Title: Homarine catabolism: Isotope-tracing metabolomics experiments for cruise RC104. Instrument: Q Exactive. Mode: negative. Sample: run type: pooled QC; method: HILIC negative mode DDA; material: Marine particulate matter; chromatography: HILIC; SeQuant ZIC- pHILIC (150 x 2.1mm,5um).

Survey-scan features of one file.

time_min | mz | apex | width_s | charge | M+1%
16.26 | 61.1150 | 7.1e4 | 15 | - | -
16.26 | 175.0615 | 5.5e4 | 13 | - | -
16.26 | 194.9297 | 4.1e4 | 11 | - | -
16.26 | 212.1326 | 2.4e4 | 17 | - | -
16.26 | 137.0457 | 1.9e4 | 34 | - | -
16.26 | 164.0818 | 1.9e4 | 12 | - | -
16.26 | 205.0725 | 1.7e4 | 33 | - | -
16.26 | 151.0614 | 1.6e4 | 29 | - | -
16.26 | 188.0568 | 1.2e4 | 10 | - | -
16.26 | 132.0191 | 1.2e4 | 7 | - | -
16.27 | 214.9329 | 2.6e4 | 65 | - | -
16.27 | 187.9298 | 1.4e4 | 9 | - | -
16.27 | 122.9663 | 1.2e4 | 16 | - | -
16.29 | 95.0601 | 1.9e4 | 13 | - | -
16.29 | 158.9552 | 1.6e4 | 56 | - | -
16.29 | 191.0930 | 1.3e4 | 13 | - | -
16.31 | 131.0350 | 8.4e4 | 10 | - | -
16.31 | 96.9761 | 4.2e4 | 160 | - | -
16.31 | 116.0241 | 3.2e4 | 12 | - | -
16.31 | 139.0501 | 3.0e4 | 29 | - | -
16.31 | 216.0883 | 2.8e4 | 15 | - | -
16.31 | 76.0026 | 1.9e4 | 10 | - | -
16.31 | 179.0564 | 1.7e4 | 9 | - | -
16.31 | 241.9227 | 1.3e4 | 13 | - | -
16.33 | 61.9980 | 2.6e4 | 28 | - | -
16.33 | 134.9852 | 1.3e4 | 56 | - | -
16.35 | 271.9002 | 1.4e4 | 29 | - | -
16.38 | 61.0155 | 3.3e4 | 8 | - | -
16.38 | 129.0544 | 1.6e4 | 46 | - | -
16.38 | 61.0256 | 1.4e4 | 44 | - | -
16.40 | 107.0366 | 1.9e4 | 30 | - | -
16.40 | 178.0612 | 1.7e4 | 33 | - | -
16.40 | 160.0618 | 1.5e4 | 28 | - | -
16.40 | 225.0886 | 1.5e4 | 14 | - | -
16.40 | 61.0016 | 1.4e4 | 42 | - | -
16.42 | 125.8989 | 1.5e4 | 46 | - | -
16.42 | 61.9918 | 1.3e4 | 37 | - | -
16.44 | 61.0361 | 2.6e4 | 28 | - | -
16.44 | 100.0026 | 1.5e4 | 19 | - | -
16.44 | 90.9322 | 1.4e4 | 27 | - | -
16.44 | 284.2673 | 1.2e4 | 21 | - | -
16.46 | 75.0074 | 7.0e4 | 101 | - | -
16.46 | 211.2786 | 3.8e4 | 26 | - | -
16.46 | 96.0077 | 3.2e4 | 25 | - | -
16.46 | 69.0081 | 2.3e4 | 15 | - | -
16.46 | 110.0234 | 1.9e4 | 20 | - | -
16.48 | 61.0167 | 8.6e4 | 5 | - | -
16.48 | 194.9297 | 4.5e4 | 9 | - | -
16.48 | 76.0027 | 2.0e4 | 7 | - | -
16.48 | 85.0394 | 1.9e4 | 5 | - | -
16.48 | 261.9128 | 1.5e4 | 36 | - | -
16.48 | 275.8908 | 1.2e4 | 15 | - | -
16.50 | 209.0086 | 3.3e4 | 24 | - | -
16.50 | 133.0314 | 3.0e4 | 84 | - | -
16.50 | 61.9980 | 2.5e4 | 18 | - | -
16.50 | 253.9215 | 1.2e4 | 25 | - | -
16.52 | 293.1756 | 1.5e4 | 46 | - | -
16.52 | 152.9824 | 1.3e4 | 28 | - | -
16.55 | 133.0507 | 8.9e4 | 20 | - | -
16.55 | 157.0509 | 7.6e4 | 20 | 1 | 15
16.55 | 147.0664 | 7.6e4 | 15 | - | -
16.55 | 90.0084 | 5.7e4 | 17 | - | -
16.55 | 189.0772 | 5.6e4 | 17 | - | -
16.55 | 149.0457 | 4.8e4 | 19 | - | -
16.55 | 177.0772 | 4.6e4 | 20 | - | -
16.55 | 116.0241 | 4.6e4 | 19 | - | -
16.55 | 144.0555 | 4.5e4 | 18 | - | -
16.55 | 108.0383 | 3.0e4 | 9 | - | -
16.55 | 117.0445 | 2.2e4 | 15 | - | -
16.55 | 122.0710 | 2.1e4 | 10 | - | -
16.55 | 107.0367 | 2.0e4 | 17 | - | -
16.55 | 203.0929 | 2.0e4 | 14 | - | -
16.55 | 179.0565 | 1.8e4 | 14 | - | -
16.55 | 200.0932 | 1.8e4 | 48 | - | -
16.55 | 126.0296 | 1.7e4 | 16 | - | -
16.55 | 191.0930 | 1.6e4 | 11 | - | -
16.55 | 151.0502 | 1.6e4 | 31 | - | -
16.55 | 136.9782 | 1.5e4 | 79 | - | -
16.55 | 191.0565 | 1.5e4 | 44 | - | -
16.55 | 204.0882 | 1.5e4 | 16 | - | -
16.55 | 174.0775 | 1.5e4 | 73 | - | -
16.55 | 211.0664 | 1.4e4 | 17 | - | -
16.55 | 188.0569 | 1.4e4 | 18 | - | -
16.55 | 168.0768 | 1.3e4 | 8 | - | -
16.55 | 129.0292 | 1.3e4 | 14 | - | -
16.55 | 230.1041 | 1.3e4 | 7 | - | -
16.55 | 296.8974 | 1.2e4 | 8 | - | -
16.57 | 108.0554 | 3.2e4 | 19 | - | -
16.57 | 157.0107 | 1.6e4 | 32 | - | -
16.57 | 220.9438 | 1.2e4 | 17 | - | -
16.59 | 61.1150 | 8.2e4 | 8 | - | -
16.59 | 124.0503 | 6.2e4 | 23 | - | -
16.59 | 66.0084 | 4.8e4 | 24 | - | -
16.59 | 76.9867 | 2.6e4 | 14 | - | -
16.59 | 117.0193 | 1.6e4 | 22 | - | -
16.59 | 67.0288 | 1.2e4 | 19 | - | -
16.61 | 61.0170 | 9.6e4 | 5 | - | -
16.61 | 212.2380 | 2.5e4 | 21 | - | -
16.61 | 61.0039 | 1.5e4 | 30 | - | -
16.61 | 225.0886 | 1.5e4 | 8 | - | -
16.61 | 158.0349 | 1.2e4 | 15 | - | -
16.61 | 141.0657 | 1.2e4 | 22 | - | -
16.61 | 115.0136 | 1.2e4 | 33 | - | -
16.65 | 99.9244 | 3.3e4 | 38 | - | -
16.65 | 84.0271 | 1.6e4 | 33 | - | -
16.67 | 61.0168 | 6.1e4 | 13 | - | -
16.67 | 89.0131 | 2.8e4 | 6 | - | -
16.67 | 194.9050 | 1.4e4 | 49 | - | -
16.67 | 149.0538 | 1.3e4 | 29 | - | -
16.67 | 112.9979 | 1.3e4 | 6 | - | -
16.69 | 150.9582 | 4.2e4 | 12 | - | -
16.69 | 121.0281 | 2.6e4 | 5 | - | -
16.69 | 165.0183 | 2.4e4 | 10 | - | -
16.71 | 131.0814 | 1.7e4 | 20 | - | -
16.71 | 184.0065 | 1.3e4 | 23 | - | -
16.71 | 96.9834 | 1.2e4 | 54 | - | -
16.74 | 118.0077 | 1.5e4 | 13 | - | -
16.74 | 76.9966 | 1.3e4 | 9 | - | -
16.74 | 290.9220 | 1.2e4 | 84 | - | -
16.76 | 61.0169 | 8.6e4 | 19 | - | -
16.76 | 143.9144 | 3.6e4 | 36 | - | -
16.76 | 138.9362 | 1.2e4 | 10 | - | -
16.82 | 212.0182 | 3.6e4 | 18 | - | -
16.82 | 61.0140 | 1.9e4 | 42 | - | -
16.82 | 160.9532 | 1.6e4 | 91 | - | -
16.84 | 117.9274 | 2.3e4 | 23 | - | -
16.84 | 261.9128 | 2.0e4 | 14 | - | -
16.86 | 90.0084 | 4.2e4 | 19 | - | -
16.86 | 186.0776 | 3.9e4 | 11 | - | -
16.86 | 161.0458 | 3.1e4 | 13 | - | -
16.86 | 212.1324 | 2.8e4 | 10 | - | -
16.86 | 123.0187 | 2.8e4 | 9 | - | -
16.86 | 300.9235 | 1.6e4 | 18 | - | -
16.86 | 193.0724 | 1.5e4 | 10 | - | -
16.86 | 160.0618 | 1.2e4 | 10 | - | -
16.86 | 250.9216 | 1.2e4 | 16 | - | -
16.88 | 131.0351 | 9.0e4 | 15 | - | -
16.88 | 150.0298 | 2.5e4 | 21 | - | -
16.88 | 201.0773 | 2.1e4 | 19 | - | -
16.88 | 154.0611 | 1.9e4 | 8 | - | -
16.88 | 118.0034 | 1.7e4 | 70 | - | -
16.88 | 126.0296 | 1.3e4 | 7 | - | -
16.90 | 274.9087 | 2.4e4 | 7 | - | -
16.90 | 128.0340 | 1.8e4 | 42 | - | -
16.92 | 172.0506 | 1.2e4 | 10 | - | -
16.97 | 121.0282 | 2.8e4 | 22 | - | -
16.97 | 63.9912 | 1.6e4 | 56 | - | -
16.97 | 229.9150 | 1.4e4 | 8 | - | -
16.97 | 194.9692 | 1.3e4 | 33 | - | -
16.99 | 136.9483 | 2.0e4 | 43 | - | -
16.99 | 114.9327 | 1.5e4 | 51 | - | -
17.01 | 147.0301 | 2.0e4 | 19 | - | -
17.01 | 225.0886 | 1.9e4 | 8 | - | -
17.01 | 199.9374 | 1.6e4 | 10 | - | -
17.03 | 212.0256 | 1.7e4 | 68 | - | -
17.03 | 257.9470 | 1.4e4 | 53 | - | -
17.05 | 211.2790 | 4.0e4 | 17 | - | -
17.05 | 158.0461 | 1.8e4 | 38 | - | -
17.05 | 61.0032 | 1.8e4 | 39 | - | -
17.05 | 274.9445 | 1.3e4 | 15 | - | -
17.05 | 153.0294 | 1.2e4 | 6 | - | -
17.08 | 131.0351 | 8.5e4 | 6 | - | -
17.08 | 61.0166 | 7.0e4 | 5 | - | -
17.08 | 198.0777 | 2.6e4 | 18 | - | -
17.08 | 156.0556 | 1.8e4 | 9 | - | -
17.08 | 61.0255 | 1.5e4 | 34 | - | -
17.08 | 210.0776 | 1.3e4 | 6 | - | -
17.09 | 138.0660 | 5.2e4 | 19 | - | -
17.09 | 179.0564 | 1.9e4 | 8 | - | -
17.09 | 176.0456 | 1.4e4 | 21 | - | -
17.09 | 142.0399 | 1.3e4 | 38 | - | -
17.09 | 100.0024 | 1.2e4 | 9 | - | -
17.12 | 138.9361 | 1.4e4 | 23 | - | -
17.14 | 141.0002 | 6.5e4 | 34 | - | -
17.14 | 121.0281 | 3.7e4 | 5 | - | -
17.14 | 112.9359 | 1.8e4 | 28 | - | -
17.14 | 151.0614 | 1.8e4 | 15 | - | -
17.16 | 245.9132 | 1.6e4 | 28 | - | -
17.16 | 253.9022 | 1.5e4 | 23 | - | -
17.16 | 304.8861 | 1.5e4 | 39 | - | -
17.16 | 274.9216 | 1.3e4 | 21 | - | -
17.18 | 263.9113 | 2.4e4 | 62 | - | -
17.18 | 300.9236 | 1.2e4 | 20 | - | -
17.20 | 133.0395 | 4.4e4 | 6 | - | -
17.20 | 166.0611 | 3.7e4 | 15 | - | -
17.20 | 173.0823 | 3.2e4 | 60 | - | -
17.20 | 135.9814 | 3.0e4 | 17 | - | -
17.20 | 104.0241 | 2.3e4 | 11 | - | -
17.20 | 174.0662 | 2.2e4 | 31 | - | -
17.20 | 184.0619 | 2.2e4 | 61 | - | -
17.20 | 151.0501 | 1.9e4 | 50 | - | -
17.20 | 141.0657 | 1.9e4 | 31 | - | -
17.20 | 183.0667 | 1.8e4 | 30 | - | -
17.20 | 146.0542 | 1.6e4 | 18 | - | -
17.20 | 228.0883 | 1.5e4 | 33 | - | -
17.22 | 61.1150 | 9.0e4 | 7 | - | -
17.22 | 84.0190 | 2.5e4 | 11 | - | -
17.22 | 116.0190 | 2.5e4 | 20 | - | -
17.22 | 316.9010 | 1.6e4 | 56 | - | -
17.22 | 61.0043 | 1.6e4 | 29 | - | -
17.22 | 191.0930 | 1.5e4 | 45 | - | -
17.22 | 296.8970 | 1.4e4 | 14 | - | -
17.22 | 84.0441 | 1.2e4 | 12 | - | -
17.24 | 61.0008 | 5.1e4 | 9 | - | -
17.24 | 212.0165 | 3.6e4 | 63 | - | -
17.24 | 117.0908 | 1.8e4 | 8 | - | -
17.24 | 122.9663 | 1.3e4 | 34 | - | -
17.24 | 125.8986 | 1.3e4 | 23 | - | -
17.27 | 185.0824 | 1.4e4 | 38 | - | -
17.28 | 61.0174 | 8.9e4 | 9 | - | -
17.28 | 61.0360 | 2.5e4 | 14 | - | -
17.28 | 119.0350 | 1.4e4 | 6 | - | -
17.28 | 61.0044 | 1.2e4 | 18 | - | -
17.31 | 212.1327 | 2.6e4 | 14 | - | -
17.31 | 61.0259 | 1.4e4 | 10 | - | -
17.31 | 129.0293 | 1.4e4 | 16 | - | -
17.33 | 274.9089 | 1.8e4 | 49 | - | -
17.33 | 275.9071 | 1.5e4 | 8 | - | -
17.35 | 210.0775 | 1.7e4 | 11 | - | -
17.35 | 203.9281 | 1.3e4 | 11 | - | -
17.37 | 61.0166 | 9.6e4 | 8 | - | -
17.37 | 131.0350 | 7.2e4 | 11 | - | -
17.37 | 157.0104 | 1.8e4 | 24 | - | -
17.37 | 76.9967 | 1.4e4 | 44 | - | -
17.39 | 61.1153 | 1.7e4 | 8 | - | -
17.39 | 117.0444 | 1.5e4 | 9 | - | -
17.39 | 123.0300 | 1.3e4 | 8 | - | -
17.41 | 293.1757 | 1.7e4 | 60 | - | -
17.41 | 138.0184 | 1.6e4 | 28 | - | -
17.43 | 211.2791 | 3.8e4 | 13 | - | -
17.43 | 155.9992 | 2.9e4 | 76 | - | -
17.43 | 274.9215 | 1.8e4 | 7 | - | -
17.43 | 114.9850 | 1.5e4 | 100 | - | -
17.45 | 212.1228 | 1.6e4 | 104 | - | -
17.50 | 208.9490 | 4.4e4 | 132 | - | -
17.50 | 232.9237 | 2.0e4 | 15 | - | -
17.50 | 284.2671 | 1.5e4 | 23 | - | -
17.50 | 136.9782 | 1.3e4 | 33 | - | -
17.52 | 61.1149 | 8.0e4 | 10 | - | -
17.52 | 61.0171 | 7.4e4 | 5 | - | -
17.52 | 131.0350 | 5.7e4 | 8 | - | -
17.52 | 212.2383 | 1.9e4 | 12 | - | -
17.52 | 61.0027 | 1.4e4 | 17 | - | -
17.52 | 61.0016 | 1.2e4 | 17 | - | -
17.54 | 211.9114 | 4.5e4 | 22 | - | -
17.54 | 141.0658 | 1.3e4 | 10 | - | -
17.56 | 61.0165 | 8.8e4 | 5 | - | -
17.56 | 212.0183 | 2.8e4 | 19 | - | -
17.56 | 61.0257 | 1.8e4 | 29 | - | -
17.59 | 125.8988 | 1.3e4 | 8 | - | -
17.60 | 76.9867 | 2.5e4 | 12 | - | -
17.60 | 254.9123 | 2.0e4 | 29 | - | -
17.60 | 267.9021 | 1.3e4 | 26 | - | -
17.63 | 296.8974 | 2.1e4 | 8 | - | -
17.63 | 206.1621 | 1.6e4 | 130 | - | -
17.63 | 288.9576 | 1.5e4 | 48 | - | -
17.63 | 250.9218 | 1.4e4 | 36 | - | -
17.63 | 300.9235 | 1.3e4 | 15 | - | -
17.65 | 61.0360 | 3.2e4 | 26 | - | -
17.65 | 157.0106 | 1.2e4 | 18 | - | -
17.67 | 237.1238 | 1.8e4 | 57 | - | -
17.67 | 338.8955 | 1.5e4 | 10 | - | -
17.67 | 99.9244 | 1.3e4 | 5 | - | -
17.69 | 61.0168 | 9.6e4 | 13 | - | -
17.69 | 205.0724 | 1.6e4 | 14 | - | -
17.69 | 271.9002 | 1.5e4 | 38 | - | -
17.69 | 230.9541 | 1.3e4 | 14 | - | -
17.69 | 165.0182 | 1.3e4 | 24 | - | -
17.71 | 95.0601 | 2.4e4 | 12 | - | -
17.71 | 245.9133 | 1.8e4 | 14 | - | -
17.71 | 61.0256 | 1.4e4 | 15 | - | -
17.73 | 61.0174 | 8.5e4 | 13 | - | -
17.73 | 94.0033 | 2.6e4 | 18 | - | -
17.73 | 298.9029 | 1.6e4 | 76 | - | -
17.73 | 92.9742 | 1.5e4 | 34 | - | -
17.73 | 84.0441 | 1.5e4 | 29 | - | -
17.73 | 158.0349 | 1.2e4 | 20 | - | -
17.73 | 162.0774 | 1.2e4 | 24 | - | -
17.75 | 90.0084 | 8.2e4 | 5 | - | -
17.75 | 93.0081 | 7.8e4 | 7 | - | -
17.75 | 119.0237 | 5.4e4 | 5 | - | -
17.75 | 66.0084 | 5.3e4 | 10 | - | -
17.75 | 160.0506 | 5.2e4 | 9 | - | -
17.75 | 146.0712 | 4.5e4 | 8 | - | -
17.75 | 173.0823 | 3.6e4 | 11 | - | -
17.75 | 138.0296 | 3.3e4 | 12 | - | -
17.75 | 201.0772 | 2.8e4 | 7 | - | -
17.75 | 184.0619 | 2.7e4 | 9 | - | -
17.75 | 178.0613 | 2.7e4 | 16 | - | -
17.75 | 135.0300 | 2.5e4 | 10 | - | -
17.75 | 191.0931 | 2.3e4 | 9 | - | -
17.75 | 115.0289 | 2.2e4 | 13 | - | -
17.75 | 193.0722 | 2.1e4 | 22 | - | -
17.75 | 200.0932 | 2.0e4 | 27 | - | -
17.75 | 154.0610 | 1.9e4 | 27 | - | -
17.75 | 204.0881 | 1.8e4 | 32 | - | -
17.75 | 115.0136 | 1.6e4 | 8 | - | -
17.75 | 200.0568 | 1.6e4 | 18 | - | -
17.75 | 119.0477 | 1.4e4 | 13 | - | -
17.75 | 122.0711 | 1.3e4 | 30 | - | -
17.78 | 200.9528 | 2.8e4 | 8 | - | -
17.78 | 258.9438 | 2.2e4 | 193 | - | -
17.78 | 146.0964 | 1.8e4 | 73 | - | -
17.80 | 253.9020 | 1.8e4 | 16 | - | -
17.80 | 184.0064 | 1.7e4 | 77 | - | -
17.80 | 262.4131 | 1.7e4 | 44 | - | -
17.82 | 212.1325 | 3.3e4 | 13 | - | -
17.82 | 199.9562 | 1.6e4 | 31 | - | -
17.82 | 275.8909 | 1.3e4 | 9 | - | -
17.84 | 121.0281 | 3.4e4 | 12 | - | -
17.90 | 141.0002 | 7.4e4 | 33 | - | -
17.90 | 131.0350 | 7.3e4 | 7 | - | -
17.90 | 85.0393 | 1.9e4 | 11 | - | -
17.90 | 132.0191 | 1.8e4 | 24 | - | -
17.90 | 142.0399 | 1.7e4 | 65 | - | -
17.90 | 215.0820 | 1.6e4 | 48 | - | -
17.90 | 158.9553 | 1.3e4 | 32 | - | -
17.93 | 61.0021 | 1.7e4 | 18 | - | -
17.93 | 242.4231 | 1.3e4 | 21 | - | -
17.93 | 157.0100 | 1.2e4 | 9 | - | -
17.93 | 212.1240 | 1.2e4 | 14 | - | -
17.95 | 290.9220 | 1.6e4 | 33 | - | -
17.95 | 293.1755 | 1.2e4 | 17 | - | -
17.97 | 214.9329 | 3.8e4 | 113 | - | -
17.97 | 254.9123 | 1.6e4 | 7 | - | -
17.97 | 102.9873 | 1.2e4 | 11 | - | -
17.97 | 267.9023 | 1.2e4 | 15 | - | -
17.99 | 220.9158 | 1.6e4 | 31 | - | -
18.02 | 61.0170 | 9.6e4 | 14 | - | -
18.02 | 92.9742 | 1.6e4 | 25 | - | -
18.02 | 188.0568 | 1.5e4 | 43 | - | -
18.02 | 211.7863 | 1.2e4 | 56 | - | -
18.04 | 198.9553 | 3.5e4 | 227 | - | -
18.04 | 274.9089 | 2.1e4 | 13 | - | -
18.04 | 224.9345 | 1.4e4 | 7 | - | -
18.06 | 61.1149 | 8.1e4 | 33 | - | -
18.06 | 61.0361 | 2.9e4 | 46 | - | -
18.06 | 61.9980 | 2.5e4 | 37 | - | -
18.06 | 211.0664 | 1.4e4 | 43 | - | -
18.07 | 131.0351 | 9.3e4 | 17 | - | -
18.07 | 296.8972 | 1.9e4 | 26 | - | -
18.09 | 149.0457 | 6.0e4 | 46 | - | -
18.09 | 96.0553 | 4.6e4 | 74 | - | -
18.09 | 116.0241 | 4.0e4 | 17 | - | -
18.09 | 108.0553 | 3.9e4 | 37 | - | -
18.09 | 211.9120 | 3.5e4 | 6 | - | -
18.09 | 152.0454 | 3.5e4 | 39 | - | -
18.09 | 150.0298 | 3.4e4 | 7 | - | -
18.09 | 164.0455 | 3.4e4 | 14 | - | -
18.09 | 120.0190 | 3.2e4 | 21 | - | -
18.09 | 228.0882 | 2.0e4 | 31 | - | -
18.09 | 184.0620 | 1.9e4 | 14 | - | -
18.09 | 92.0321 | 1.8e4 | 49 | - | -
18.09 | 193.0723 | 1.8e4 | 15 | - | -
18.09 | 185.0824 | 1.8e4 | 18 | - | -
18.09 | 225.0886 | 1.7e4 | 13 | - | -
18.09 | 210.0776 | 1.5e4 | 30 | - | -
18.09 | 275.8909 | 1.4e4 | 10 | - | -
18.12 | 187.9300 | 1.4e4 | 13 | - | -
18.14 | 61.1149 | 7.2e4 | 10 | - | -
18.14 | 211.2789 | 4.2e4 | 32 | - | -
18.14 | 212.8743 | 3.9e4 | 11 | - | -
18.14 | 212.1323 | 3.1e4 | 23 | - | -
18.14 | 262.9012 | 2.0e4 | 75 | - | -
18.14 | 284.2673 | 1.3e4 | 16 | - | -
18.16 | 158.0349 | 1.7e4 | 16 | - | -
18.16 | 244.9249 | 1.2e4 | 9 | - | -
18.19 | 98.9545 | 4.1e4 | 7 | - | -
18.19 | 152.9165 | 3.7e4 | 6 | - | -
18.19 | 118.9408 | 3.1e4 | 7 | - | -
18.19 | 298.9030 | 1.3e4 | 13 | - | -
18.21 | 121.0281 | 2.9e4 | 10 | - | -
18.23 | 61.9980 | 2.6e4 | 12 | - | -
18.23 | 262.9116 | 1.4e4 | 11 | - | -
18.23 | 265.4106 | 1.4e4 | 13 | - | -
18.26 | 280.9052 | 2.0e4 | 38 | - | -
18.26 | 129.0293 | 1.8e4 | 45 | - | -
18.26 | 264.9102 | 1.7e4 | 12 | - | -
18.26 | 135.0188 | 1.5e4 | 27 | - | -
18.27 | 174.9734 | 2.9e4 | 54 | - | -
18.27 | 151.0614 | 1.8e4 | 92 | - | -
18.29 | 116.9272 | 4.5e4 | 115 | - | -
18.29 | 316.9010 | 2.0e4 | 49 | - | -
18.29 | 157.0102 | 1.5e4 | 32 | - | -
18.29 | 222.9141 | 1.5e4 | 16 | - | -
18.29 | 340.9160 | 1.4e4 | 30 | - | -
18.29 | 206.1621 | 1.3e4 | 25 | - | -
18.31 | 172.0618 | 2.9e4 | 34 | - | -
18.31 | 270.0653 | 1.8e4 | 98 | - | -
18.31 | 105.9346 | 1.8e4 | 29 | - | -
18.31 | 61.0031 | 1.6e4 | 45 | - | -
18.33 | 96.9761 | 3.7e4 | 282 | - | -
18.33 | 122.0710 | 1.7e4 | 43 | - | -
18.33 | 322.9179 | 1.5e4 | 81 | - | -
18.36 | 131.0350 | 8.8e4 | 10 | - | -
18.36 | 171.0666 | 6.3e4 | 37 | - | -
18.36 | 147.0664 | 6.0e4 | 24 | - | -
18.36 | 161.0458 | 3.4e4 | 36 | - | -
18.36 | 198.0778 | 2.7e4 | 18 | - | -
18.36 | 200.0932 | 2.0e4 | 46 | - | -
